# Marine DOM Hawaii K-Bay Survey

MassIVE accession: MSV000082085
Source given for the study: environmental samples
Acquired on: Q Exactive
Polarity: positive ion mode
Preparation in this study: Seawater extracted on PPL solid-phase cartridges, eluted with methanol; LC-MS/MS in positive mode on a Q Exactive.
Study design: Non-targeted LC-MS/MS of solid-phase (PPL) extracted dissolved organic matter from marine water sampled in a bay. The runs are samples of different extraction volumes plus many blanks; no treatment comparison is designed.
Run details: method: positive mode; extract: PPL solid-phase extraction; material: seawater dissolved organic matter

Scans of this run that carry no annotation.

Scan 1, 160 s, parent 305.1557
> 20 %	305.156
≤ 20 %	289.120	288.160	288.134	288.086	287.139	287.102	273.123	271.082	259.143	114.091	111.044	110.060	95.049

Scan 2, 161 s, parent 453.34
> 20 %	227.176	209.165	100.112
≤ 20 %	447.346	437.150	436.169	436.120	435.139	390.122	373.133	329.103	249.156	228.179	210.168	114.091	101.116

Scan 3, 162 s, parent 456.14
> 20 %	439.124	421.111	393.119	375.106	227.175	209.165	172.097	114.091	100.112
≤ 20 %	447.346	421.161	404.101	403.098	385.093	376.105	375.147	361.094	357.135	357.098	347.112	333.097	329.102	312.193	311.125	311.092	283.096	250.161	249.157	243.101	231.170	229.084	201.091	183.080	175.075	154.087	83.049

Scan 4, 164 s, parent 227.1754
> 20 %	227.176	209.165	100.112
≤ 20 %	210.168	139.087	117.139	101.115	83.086

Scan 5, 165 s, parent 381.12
> 20 %	381.122	365.131	364.145	364.098	363.157	363.113	347.116	346.133	346.091	345.102	337.138	336.109	335.116	319.124	318.136	318.097	317.105	299.091	290.104	289.109	274.109	273.114	255.102	243.102	229.123	229.087	227.107	213.092	201.091	176.093	173.096	163.076	159.081	152.071	124.076	110.060

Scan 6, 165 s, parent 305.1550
> 20 %	305.156
≤ 20 %	288.161	288.129	288.091	287.138	287.102	271.080	96.081

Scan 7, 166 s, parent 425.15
> 20 %	425.150	409.160	409.110	408.131	407.144	391.143	391.098	390.120	389.128	389.086	380.136	379.104	373.129	372.109	363.109	362.125	361.130	361.093	348.112	345.135	345.099	344.115	343.119	327.087	317.102	316.119	299.126	273.112	269.081	259.097	257.118	255.101	249.158	213.091	211.112	185.096

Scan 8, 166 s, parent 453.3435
> 20 %	227.176	209.165	100.112
≤ 20 %	436.128	228.179	210.168	101.116	83.086

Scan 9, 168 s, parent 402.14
> 20 %	385.103	368.105	367.142	367.100	349.129	349.091	339.108	331.118	331.081	321.133	321.097	307.117	307.080	303.123	303.086	293.102	275.091	259.096	257.117	257.081	249.158	247.096	243.101	239.149	231.102	229.086	217.086	215.107	203.107	203.070	191.070	187.111	173.096	137.060	111.044	86.097

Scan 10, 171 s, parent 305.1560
> 20 %	305.156
≤ 20 %	288.160	288.127	287.139	287.102	274.143	273.123	245.128	158.061	146.060

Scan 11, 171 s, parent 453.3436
> 20 %	227.176	209.165	100.112
≤ 20 %	228.179	210.169	101.116	83.086

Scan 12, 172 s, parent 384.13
> 20 %	384.129	368.136	367.144	367.100	366.116	350.127	349.130	349.088	331.118	331.080	321.134	321.097	320.117	303.123	303.086	289.107	285.112	285.076	275.090	257.117	257.081	243.102	231.101	229.087	219.102	217.087	215.106	215.070	213.091	205.085	201.091	189.091	185.095	175.075	173.096	111.044

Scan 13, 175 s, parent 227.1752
> 20 %	227.175	209.165	100.112
≤ 20 %	210.168	139.087	117.139	101.115	83.086

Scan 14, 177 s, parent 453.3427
> 20 %	227.176	209.165	100.112
≤ 20 %	228.179	210.168	101.115	83.086

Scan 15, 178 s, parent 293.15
> 20 %	293.150	275.138
≤ 20 %	276.123	276.087	275.102	261.128	258.112	249.160	249.124	248.128	248.091	247.144	247.107	232.134	232.097	230.118	220.098	204.102	202.123	202.086	188.107	176.106	173.096	166.086	161.097	159.117	159.080	133.101	124.076	122.060	120.081	111.044	110.060	109.065	105.070	86.097

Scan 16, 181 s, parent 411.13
> 20 %	411.126	395.137	394.162	394.116	393.119	377.124	376.142	376.099	375.107	365.128	359.114	349.133	348.111	347.114	331.118	329.103	313.106	303.125	301.108	287.091	285.112	283.096	259.098	255.101	243.102	241.122	241.086	239.107	227.107	225.091	217.086	215.106	213.091	201.091	189.091	185.097

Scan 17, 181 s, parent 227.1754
> 20 %	227.176	209.165	100.112
≤ 20 %	210.168	210.113	139.087	117.139	101.115	83.086

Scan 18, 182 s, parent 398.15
> 20 %	381.162	381.116	380.136	364.102	363.152	363.106	362.123	353.128	345.134	345.097	335.114	321.099	317.102	307.119	299.127	299.091	289.107	273.112	271.134	271.095	261.112	257.117	247.095	243.101	231.102	229.085	227.107	215.106	203.106	201.091	199.112	187.112	185.096	173.096	111.044	83.049

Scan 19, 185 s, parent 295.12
> 20 %	279.134	278.175	278.139	278.102	277.153	277.117	263.140	260.092	251.140	250.145	250.107	249.124	236.090	234.113	232.097	221.045	218.081	206.118	204.102	192.102	189.091	175.075	166.087	165.091	161.107	161.096	150.078	143.070	138.055	136.076	133.101	124.076	120.081	113.060	99.044	84.081

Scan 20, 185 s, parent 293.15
> 20 %	293.150	276.123	275.139
≤ 20 %	277.121	276.196	276.088	275.101	262.108	261.123	249.125	248.127	248.090	247.146	247.097	232.097	230.117	230.081	219.070	216.104	206.118	204.102	202.087	187.112	176.107	162.092	159.080	145.101	138.092	136.076	131.086	124.076	119.086	110.060	105.070	86.097	84.081

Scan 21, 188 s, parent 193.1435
> 20 %	135.044	117.091
≤ 20 %	193.145	176.144	176.107	176.070	175.087	170.973	166.123	166.086	166.050	165.091	162.091	150.092	149.060	148.112	148.076	147.080	147.044	136.076	135.080	134.060	133.101	133.065	123.081	120.081	119.086	118.095	117.055	107.960	107.049	105.070	99.081	91.054	79.055	75.044

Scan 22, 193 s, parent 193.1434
> 20 %	135.044	117.091
≤ 20 %	193.142	176.144	176.105	176.070	175.133	175.087	170.973	166.123	166.086	166.050	161.071	152.071	150.091	149.060	148.075	147.117	147.081	141.970	136.075	135.101	134.096	134.060	133.101	123.081	119.086	118.094	117.054	107.049	105.070	99.081	95.049	91.054	81.070	75.044

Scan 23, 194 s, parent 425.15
> 20 %	425.146	409.162	408.181	408.124	407.137	391.144	391.103	390.115	389.123	380.138	373.130	362.126	361.130	345.136	345.098	344.116	343.120	333.136	329.104	327.124	315.087	301.109	299.128	299.091	297.112	273.112	271.133	269.118	255.100	253.123	243.102	241.123	239.108	227.106	215.072	201.091

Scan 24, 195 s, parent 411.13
> 20 %	411.125	395.134	394.157	394.105	393.120	377.124	376.145	376.100	375.103	359.112	349.131	348.106	347.114	331.118	329.101	315.123	313.107	305.103	303.124	301.107	287.091	285.112	283.096	273.112	271.098	257.117	243.101	241.122	239.106	227.107	215.107	213.092	201.091	185.096	171.117	157.101

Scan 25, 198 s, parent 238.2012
> 20 %	193.144	117.091
≤ 20 %	238.201	222.113	220.133	220.098	206.080	203.107	194.147	194.117	193.086	179.083	179.070	178.086	177.090	175.133	175.112	175.075	165.091	151.075	150.091	147.080	135.102	133.101	133.065	131.086	123.080	121.065	119.086	118.094	109.065	105.070	99.080	93.070	91.054	89.060

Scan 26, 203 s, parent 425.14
> 20 %	425.143	409.159	409.113	408.125	407.140	391.144	391.102	390.117	389.123	373.131	363.147	363.106	362.127	361.131	345.134	345.101	343.117	327.123	317.140	317.102	301.108	299.128	273.113	257.118	253.122	239.107	229.086	227.107	215.107	213.091	201.091	199.112	197.096	189.091	173.096	111.044

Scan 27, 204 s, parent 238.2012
> 20 %	193.144	117.091
≤ 20 %	238.201	222.113	221.117	221.081	220.134	220.097	203.107	194.147	194.118	193.084	179.070	178.122	178.086	177.091	175.133	175.075	165.091	161.096	151.076	149.096	147.081	135.101	133.101	124.076	123.080	121.101	121.065	119.086	118.094	109.065	105.070	89.060	84.081	83.049

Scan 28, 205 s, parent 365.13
> 20 %	365.126	349.138	348.147	348.105	347.162	347.118	329.103	320.148	320.114	319.121	303.130	302.135	302.109	301.145	301.108	274.106	273.113	255.101	231.102	227.107	213.092	185.096	173.097	160.097	157.101	86.097
≤ 20 %	334.134	330.135	321.143	241.086	215.107	211.112	201.091	187.112	169.101	136.076

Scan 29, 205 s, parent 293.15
> 20 %	293.149	276.123	275.138
≤ 20 %	276.087	275.100	262.108	261.123	258.112	249.124	248.128	247.146	247.106	234.113	233.128	232.133	232.097	230.117	229.123	216.102	206.118	204.138	204.101	202.123	187.111	173.096	161.096	159.117	159.081	157.101	138.092	136.076	124.076	122.060	119.086	107.086	86.097

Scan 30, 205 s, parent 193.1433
> 20 %	135.044	117.091
≤ 20 %	193.142	176.144	176.107	176.070	175.132	170.973	166.122	166.086	151.076	150.091	149.096	149.060	149.023	148.112	148.075	147.080	147.044	136.075	135.101	133.101	119.085	118.094	107.049	105.070	101.060	100.076	99.080	97.065	95.049	91.054	81.070	75.044

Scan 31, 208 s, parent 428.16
> 20 %	411.127	410.144	394.119	393.157	393.114	375.149	375.104	365.123	357.134	351.109	347.149	347.112	333.095	329.139	329.101	319.118	305.102	303.122	301.107	287.092	283.132	283.096	273.111	259.097	257.117	255.102	245.117	241.086	239.107	217.086	215.107	189.091	177.091	173.096	109.065	95.049

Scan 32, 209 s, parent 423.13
> 20 %	407.132	406.158	406.111	405.171	405.116	389.124	388.142	387.110	378.121	377.127	361.127	360.111	359.112	343.116	341.141	341.103	331.120	315.123	313.107	299.128	297.111	285.113	267.100	241.123	239.106	215.107	213.091	211.112	201.091	189.091	161.096	157.101	124.076	111.044	95.049	86.097

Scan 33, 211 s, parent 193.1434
> 20 %	135.044	117.091
≤ 20 %	193.141	176.107	176.070	175.075	170.973	166.122	166.086	162.055	152.071	151.087	151.075	150.092	149.060	148.076	147.117	147.080	147.055	141.970	137.096	135.101	134.060	133.101	133.065	124.076	120.081	119.086	118.094	107.049	105.070	101.060	99.080	91.054	79.054	75.044

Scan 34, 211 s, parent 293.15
> 20 %	293.149	276.123	275.138
≤ 20 %	276.088	275.101	262.106	261.123	258.114	249.160	249.125	248.126	248.094	247.143	234.111	233.131	230.117	216.102	205.122	204.103	202.122	202.086	187.112	162.091	161.096	159.117	159.080	145.101	138.091	136.076	133.101	131.085	124.076	110.060	107.086	87.044	86.096

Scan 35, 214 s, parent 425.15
> 20 %	409.158	409.110	408.174	408.125	407.139	391.144	391.102	390.115	389.123	373.131	363.150	363.108	362.124	361.130	345.133	345.097	344.117	343.118	327.122	315.124	301.107	299.127	285.112	273.112	271.096	269.117	257.119	255.102	243.102	229.122	229.086	227.107	213.090	211.112	185.096	173.096

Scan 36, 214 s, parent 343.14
> 20 %	327.144	327.107	326.125	309.132	309.096	308.113	307.118	291.122	291.085	281.102	280.120	279.121	263.126	263.092	261.111	245.118	235.096	233.118	219.102	217.086	205.122	205.086	203.107	201.091	191.106	189.091	187.112	185.165	175.112	173.096	161.096	148.112	145.101	109.065	107.085	86.097

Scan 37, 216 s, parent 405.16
> 20 %	405.162	388.142
≤ 20 %	388.101	387.150	387.108	371.129	370.127	362.231	360.148	359.154	359.113	353.123	342.137	335.112	325.092	311.112	215.107	205.086	203.107	201.091	187.075	179.070	175.075	163.075	151.075	149.097	145.101	138.054	124.076	121.065	111.044	109.065	95.049	87.044	86.097	83.049

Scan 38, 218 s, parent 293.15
> 20 %	293.149	276.122	275.139	248.127
≤ 20 %	276.089	262.106	261.124	258.112	249.126	248.090	247.146	234.111	230.117	230.082	220.098	216.102	215.106	204.138	202.123	201.091	187.112	159.117	159.081	152.071	145.101	140.071	138.091	136.076	133.101	131.085	124.076	119.086	109.065	105.070	95.049	87.044

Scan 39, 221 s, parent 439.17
> 20 %	423.123	422.144	421.161	405.159	405.113	404.135	403.146	387.151	387.101	377.120	376.141	375.147	359.153	359.113	358.132	357.134	341.140	341.102	331.118	315.122	313.143	313.105	285.113	271.096	269.117	257.118	255.101	253.122	243.102	227.107	215.107	213.091	197.096	159.081	109.065	95.049

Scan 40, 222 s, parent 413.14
> 20 %	413.137	397.155	397.111	396.124	379.140	379.101	378.119	377.123	361.128	361.091	351.145	351.109	349.129	343.117	340.259	333.134	333.096	331.119	322.249	315.122	303.122	289.107	287.128	287.091	273.112	271.099	269.117	261.112	245.117	243.102	229.086	227.107	217.086	215.107	201.091	189.091
